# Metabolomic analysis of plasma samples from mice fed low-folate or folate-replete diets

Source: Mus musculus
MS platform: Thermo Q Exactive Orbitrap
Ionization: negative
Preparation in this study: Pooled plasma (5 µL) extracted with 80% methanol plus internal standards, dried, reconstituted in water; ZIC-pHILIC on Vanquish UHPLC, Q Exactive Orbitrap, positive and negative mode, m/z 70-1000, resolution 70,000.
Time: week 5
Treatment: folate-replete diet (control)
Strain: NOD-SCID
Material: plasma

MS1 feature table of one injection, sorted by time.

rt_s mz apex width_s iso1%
1064 512.834 2.7e4 8 -
1064 429.839 2.6e4 6 -
1064 396.854 2.6e4 7 -
1064 343.872 2.5e4 16 -
1064 316.894 2.4e4 10 -
1064 234.946 2.2e4 21 -
1066 474.849 4.2e4 10 -
1066 482.826 3.3e4 8 -
1066 449.835 3.0e4 5 -
1066 535.803 2.6e4 5 -
1066 534.816 2.5e4 11 -
1066 434.843 2.3e4 8 -
1066 378.874 2.2e4 8 -
1067 350.871 1.0e5 19 -
1067 416.842 8.2e4 12 -
1067 434.857 7.7e4 7 -
1067 125.900 7.4e4 35 -
1067 291.896 3.6e4 7 -
1067 397.860 3.2e4 7 -
1067 352.895 3.2e4 13 -
1067 589.913 2.9e4 12 -
1067 388.866 2.5e4 8 -
1067 629.908 2.4e4 7 -
1068 456.836 5.9e4 11 -
1068 540.821 5.7e4 10 -
1068 331.895 5.4e4 8 -
1068 646.788 5.1e4 10 -
1068 373.886 5.0e4 8 -
1068 344.878 4.2e4 7 -
1068 522.807 3.8e4 10 -
1068 488.830 3.5e4 5 -
1068 364.874 3.2e4 8 -
1068 628.774 3.2e4 11 -
1068 311.892 3.1e4 10 -
1068 567.804 2.9e4 6 -
1068 338.887 2.9e4 5 -
1068 303.903 2.8e4 8 -
1068 391.869 2.7e4 6 -
1068 485.825 2.2e4 5 -
1069 384.877 1.0e5 10 -
1069 408.856 7.3e4 10 -
1069 417.863 6.9e4 11 40
1069 375.870 6.3e4 8 -
1069 351.891 5.6e4 11 -
1069 640.783 5.1e4 11 -
1069 409.869 4.6e4 11 -
1069 336.890 4.5e4 5 -
1069 355.874 4.4e4 11 -
1069 356.886 4.3e4 10 -
1069 840.706 4.1e4 7 -
1069 515.833 3.8e4 12 -
1069 576.806 3.4e4 10 -
1069 562.801 3.2e4 10 -
1069 734.739 2.6e4 5 -
1069 523.821 2.5e4 11 -
1069 503.825 2.4e4 11 -
1069 668.766 2.3e4 7 -
1069 131.072 2.3e4 28 -
1069 470.844 2.3e4 10 -
1069 858.718 2.2e4 11 -
1069 404.873 2.1e4 11 -
1070 832.716 4.4e4 10 -
1070 673.771 3.5e4 12 64
1070 726.751 3.5e4 8 -
1070 779.736 3.4e4 13 -
1070 735.756 3.4e4 7 -
1070 794.733 3.3e4 8 -
1070 843.388 3.1e4 7 -
1070 587.800 3.0e4 8 -
1070 91.639 2.9e4 14 -
1070 946.672 2.9e4 11 -
1070 682.775 2.6e4 7 -
1070 609.792 2.6e4 6 -
1072 123.902 2.2e5 101 -
1072 125.900 8.6e4 12 -
1072 799.732 6.8e4 13 -
1072 495.836 3.1e4 30 -
1072 450.843 2.8e4 11 -
1072 601.801 2.5e4 7 -
1072 548.818 2.3e4 8 -
1073 613.302 7.4e4 25 -
1073 82.975 4.4e4 7 -
1073 808.064 4.2e4 8 -
1073 693.767 3.9e4 7 -
1073 808.735 3.1e4 11 -
1073 830.730 2.6e4 8 -
1073 94.984 2.4e4 10 -
1074 772.251 1.0e5 25 81
1074 686.282 1.0e5 24 -
1074 633.298 8.1e4 22 -
1074 560.318 8.1e4 26 -
1074 580.815 6.1e4 32 -
1074 788.742 5.7e4 9 -
1074 841.724 4.9e4 30 -
1074 894.706 3.4e4 27 -
1074 103.413 2.9e4 9 -
1074 334.889 2.7e4 6 -
1074 813.734 2.5e4 6 -
1074 715.756 2.2e4 8 -
1075 453.851 1.4e5 27 -
1075 825.734 1.2e5 27 44
1075 970.690 8.5e4 24 -
1075 873.718 7.6e4 19 -
1075 860.720 5.2e4 14 -
1075 746.750 5.0e4 13 -
1075 874.052 4.6e4 20 -
1075 800.735 3.6e4 11 -
1075 166.041 2.4e4 35 -
1076 845.230 8.1e4 22 -
1076 739.763 7.0e4 8 -
1076 878.215 6.8e4 20 -
1076 124.972 6.6e4 8 -
1076 732.430 6.0e4 16 -
1076 134.986 5.1e4 32 -
1076 817.401 4.7e4 9 -
1076 648.121 4.4e4 16 -
1076 707.771 3.6e4 28 -
1076 79.865 3.5e4 14 -
1076 103.414 3.0e4 8 -
1076 168.962 2.8e4 15 -
1078 754.088 2.3e5 21 -
1078 895.374 1.7e5 19 -
1078 368.385 1.3e5 27 -
1078 789.744 9.9e4 20 74
1078 125.900 7.6e4 14 -
1078 754.422 6.4e4 22 -
1078 852.719 6.3e4 30 -
1078 803.408 5.7e4 13 -
1078 334.889 5.3e4 8 -
1078 768.087 4.4e4 20 -
1078 887.713 3.8e4 13 -
1078 888.043 2.8e4 9 -
1078 224.916 2.2e4 7 -
1079 873.384 2.1e5 19 -
1079 908.708 1.7e5 22 -
1079 944.028 1.1e5 13 -
1079 122.963 8.2e4 11 -
1079 182.989 7.8e4 20 -
1079 719.099 7.6e4 8 78
1079 931.197 6.6e4 9 -
1079 114.936 5.2e4 60 -
1079 931.029 5.0e4 16 -
1079 186.973 3.0e4 18 -
1080 145.984 2.6e5 15 -
1080 983.678 1.1e5 20 -
1080 825.232 8.9e4 21 -
1080 966.018 8.7e4 20 -
1080 696.775 7.1e4 25 -
1080 222.916 7.0e4 24 -
1080 442.866 6.3e4 13 -
1080 825.398 6.0e4 15 -
1080 372.895 5.4e4 7 -
1080 296.920 4.7e4 15 -
1080 654.789 4.3e4 30 -
1080 180.927 3.6e4 15 -
1080 389.878 2.9e4 14 -
1080 684.113 2.8e4 21 -
1080 200.174 2.7e4 9 -
1080 82.087 2.6e4 8 -
1081 897.710 2.6e5 20 24
1081 802.740 2.5e5 20 -
1081 732.096 1.9e5 22 -
1081 348.389 1.6e5 24 -
1081 82.975 1.6e5 15 -
1081 526.829 1.3e5 26 -
1081 314.901 1.3e5 26 -
1081 950.694 1.2e5 21 -
1081 256.927 7.2e4 14 -
1081 376.908 7.2e4 9 -
1081 484.851 7.0e4 19 -
1081 898.211 6.0e4 20 102
1081 94.982 5.8e4 24 -
1081 158.989 4.0e4 19 -
1081 732.761 3.9e4 25 -
1081 79.865 3.6e4 9 -
1081 480.854 3.6e4 12 -
1081 966.685 2.8e4 14 146
1081 82.030 2.5e4 28 -
1081 76.200 2.4e4 19 -
1081 548.831 2.3e4 7 -
1081 125.025 2.2e4 6 -
1081 87.974 2.1e4 13 -
1082 767.419 2.4e5 21 -
1082 838.063 2.3e5 21 -
1082 652.793 1.2e5 26 -
1082 792.246 1.1e5 13 60
1082 190.956 9.5e4 13 -
1082 864.725 8.0e4 27 -
1082 142.983 7.5e4 16 -
1082 171.961 6.5e4 14 -
1082 416.900 6.1e4 14 -
1082 754.756 6.0e4 13 -
1082 91.640 5.9e4 15 -
1082 208.955 5.4e4 16 -
1082 164.978 4.9e4 14 -
1082 124.002 4.1e4 16 -
1082 697.109 3.9e4 13 -
1082 932.699 3.6e4 18 -
1082 100.002 3.6e4 13 -
1082 362.892 3.3e4 11 -
